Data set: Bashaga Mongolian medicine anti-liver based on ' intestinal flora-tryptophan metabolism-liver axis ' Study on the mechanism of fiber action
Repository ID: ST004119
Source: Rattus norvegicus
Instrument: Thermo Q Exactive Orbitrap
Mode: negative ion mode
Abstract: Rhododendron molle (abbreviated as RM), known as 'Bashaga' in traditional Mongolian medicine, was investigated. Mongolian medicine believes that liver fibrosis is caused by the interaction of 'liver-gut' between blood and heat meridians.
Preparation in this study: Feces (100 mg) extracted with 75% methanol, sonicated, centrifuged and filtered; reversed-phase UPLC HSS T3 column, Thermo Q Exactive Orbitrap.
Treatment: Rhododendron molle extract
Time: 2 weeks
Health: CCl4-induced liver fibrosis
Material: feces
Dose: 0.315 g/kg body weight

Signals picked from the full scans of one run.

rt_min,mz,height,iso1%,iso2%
8.53,485.3262,1.3e5,40,-
8.53,432.1369,1.1e5,-,-
8.53,398.2909,1.1e5,-,-
8.53,449.1271,1.0e5,-,-
8.53,380.1660,1.0e5,-,-
8.53,416.1425,7.3e4,-,-
8.53,562.2233,6.9e4,-,-
8.53,530.2863,6.7e4,-,-
8.53,465.1560,5.7e4,-,-
8.53,442.1653,5.6e4,-,-
8.53,479.1536,4.9e4,-,-
8.56,451.3426,4.4e5,31,-
8.56,601.4107,3.3e5,42,-
8.56,267.1422,2.7e5,-,-
8.56,495.3151,2.2e5,28,-
8.56,461.3635,1.4e5,32,-
8.56,514.3382,1.2e5,-,-
8.56,499.3634,7.8e4,-,-
8.56,541.3171,7.3e4,-,-
8.56,495.3685,5.7e4,-,-
8.56,234.8553,5.6e4,-,-
8.56,497.0933,5.1e4,-,-
8.56,491.3740,4.7e4,-,-
8.56,476.3461,4.4e4,-,-
8.56,389.9212,3.8e4,-,-
8.56,639.4938,3.4e4,-,-
8.60,483.3112,1.6e5,-,-
8.60,620.3368,1.3e5,-,-
8.60,439.2156,1.1e5,-,-
8.60,277.1442,9.2e4,-,-
8.60,459.3481,9.0e4,-,-
8.60,595.2880,4.9e4,-,-
8.60,481.2594,4.9e4,-,-
8.60,119.9062,4.4e4,-,-
8.60,248.9600,3.9e4,-,-
8.60,549.3788,3.6e4,-,-
8.64,470.3118,4.7e5,33,-
8.64,532.1811,3.4e5,-,-
8.64,534.1778,1.9e5,-,-
8.64,443.2930,1.4e5,-,-
